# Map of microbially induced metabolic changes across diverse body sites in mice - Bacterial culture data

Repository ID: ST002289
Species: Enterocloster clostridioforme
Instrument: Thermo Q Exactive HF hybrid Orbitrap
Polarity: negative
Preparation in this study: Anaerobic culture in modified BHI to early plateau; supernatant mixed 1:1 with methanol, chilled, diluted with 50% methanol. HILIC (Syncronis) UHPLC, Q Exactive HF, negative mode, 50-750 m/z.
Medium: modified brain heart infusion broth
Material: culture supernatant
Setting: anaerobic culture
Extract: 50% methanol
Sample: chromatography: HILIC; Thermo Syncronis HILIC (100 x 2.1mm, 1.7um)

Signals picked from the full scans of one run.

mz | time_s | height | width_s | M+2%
179.879 | 255 | 1.2e4 | 15 | -
259.900 | 255 | 1.1e4 | 12 | -
123.911 | 255 | 9.6e3 | 14 | -
244.908 | 255 | 9.6e3 | 12 | -
202.898 | 256 | 1.1e4 | 14 | -
88.040 | 256 | 7.6e4 | 7 | -
131.046 | 256 | 3.5e4 | 7 | -
211.081 | 256 | 1.1e4 | 10 | -
290.862 | 257 | 4.6e4 | 14 | -
425.202 | 257 | 2.5e4 | 10 | -
165.076 | 257 | 2.2e4 | 7 | -
236.894 | 257 | 1.7e4 | 18 | -
301.833 | 257 | 1.3e4 | 15 | -
299.918 | 257 | 1.3e4 | 77 | -
178.920 | 257 | 1.3e4 | 49 | -
292.859 | 257 | 1.2e4 | 18 | -
260.113 | 257 | 1.1e4 | 7 | -
222.810 | 258 | 8.7e4 | 12 | -
168.989 | 258 | 3.3e4 | 4 | -
212.978 | 258 | 2.4e4 | 4 | -
139.039 | 258 | 2.0e4 | 5 | -
278.827 | 258 | 1.8e4 | 24 | -
89.040 | 258 | 1.8e4 | 7 | -
95.050 | 258 | 1.4e4 | 4 | -
297.934 | 258 | 1.4e4 | 21 | -
183.029 | 258 | 1.3e4 | 5 | -
171.052 | 258 | 1.0e4 | 5 | -
366.165 | 258 | 9.1e3 | 7 | -
280.824 | 259 | 1.4e4 | 14 | -
198.087 | 259 | 7.8e4 | 7 | -
264.071 | 259 | 4.6e4 | 30 | -
214.071 | 259 | 4.6e4 | 6 | -
341.189 | 259 | 4.2e4 | 10 | -
129.055 | 259 | 4.1e4 | 11 | -
225.914 | 259 | 2.6e4 | 24 | -
376.163 | 259 | 2.2e4 | 10 | -
202.071 | 259 | 2.2e4 | 6 | -
245.077 | 259 | 1.8e4 | 6 | -
283.129 | 259 | 1.6e4 | 6 | -
216.821 | 259 | 1.5e4 | 25 | -
84.990 | 260 | 7.9e4 | 51 | -
267.856 | 260 | 4.8e4 | 19 | -
162.838 | 260 | 3.2e4 | 59 | -
269.853 | 260 | 2.8e4 | 13 | -
89.009 | 260 | 2.0e4 | 10 | -
157.871 | 261 | 5.0e4 | 19 | -
249.807 | 261 | 3.7e4 | 5 | -
89.040 | 262 | 2.1e4 | 8 | -
237.039 | 262 | 1.6e4 | 5 | -
251.064 | 262 | 1.2e4 | 7 | -
170.045 | 262 | 2.8e4 | 27 | -
314.098 | 263 | 7.2e4 | 7 | -
300.097 | 263 | 7.0e4 | 5 | -
425.239 | 263 | 6.1e4 | 8 | -
329.006 | 263 | 3.2e4 | 7 | -
372.158 | 263 | 3.0e4 | 6 | -
459.171 | 263 | 2.8e4 | 5 | -
139.003 | 263 | 2.7e4 | 6 | -
259.129 | 263 | 2.7e4 | 7 | -
265.058 | 263 | 1.8e4 | 7 | -
287.040 | 263 | 1.5e4 | 8 | -
341.095 | 263 | 1.4e4 | 6 | -
514.187 | 263 | 1.0e4 | 6 | -
409.145 | 263 | 9.9e3 | 7 | -
313.043 | 263 | 9.7e3 | 7 | -
121.971 | 263 | 9.6e3 | 9 | -
297.069 | 264 | 7.1e4 | 7 | -
298.128 | 264 | 4.7e4 | 5 | -
160.061 | 264 | 4.2e4 | 8 | -
336.080 | 264 | 3.3e4 | 6 | -
283.067 | 264 | 1.9e4 | 7 | -
200.055 | 264 | 1.1e4 | 8 | -
230.079 | 264 | 1.0e4 | 6 | -
146.045 | 265 | 5.1e4 | 12 | -
157.872 | 265 | 5.4e4 | 14 | -
374.170 | 265 | 2.0e4 | 6 | -
162.982 | 266 | 2.4e4 | 11 | -
114.056 | 266 | 1.6e4 | 8 | -
118.992 | 266 | 1.0e4 | 11 | -
226.082 | 267 | 2.4e4 | 7 | -
82.954 | 267 | 1.0e4 | 8 | -
362.147 | 268 | 4.7e4 | 5 | 38
249.807 | 268 | 3.9e4 | 8 | -
158.045 | 268 | 2.0e4 | 6 | -
426.095 | 268 | 1.3e4 | 5 | -
227.139 | 268 | 1.0e4 | 8 | -
348.152 | 268 | 9.9e3 | 5 | -
411.187 | 268 | 4.7e4 | 5 | -
394.158 | 268 | 1.5e4 | 5 | -
213.888 | 268 | 1.5e4 | 22 | -
389.166 | 268 | 1.5e4 | 5 | -
229.915 | 268 | 1.1e4 | 55 | -
433.168 | 268 | 1.0e4 | 5 | -
326.134 | 269 | 8.5e4 | 5 | -
102.948 | 269 | 5.7e4 | 46 | -
403.956 | 269 | 2.3e4 | 5 | -
401.959 | 269 | 2.2e4 | 5 | -
361.114 | 269 | 1.6e4 | 6 | -
568.296 | 269 | 1.4e4 | 3 | -
144.030 | 270 | 7.0e4 | 6 | -
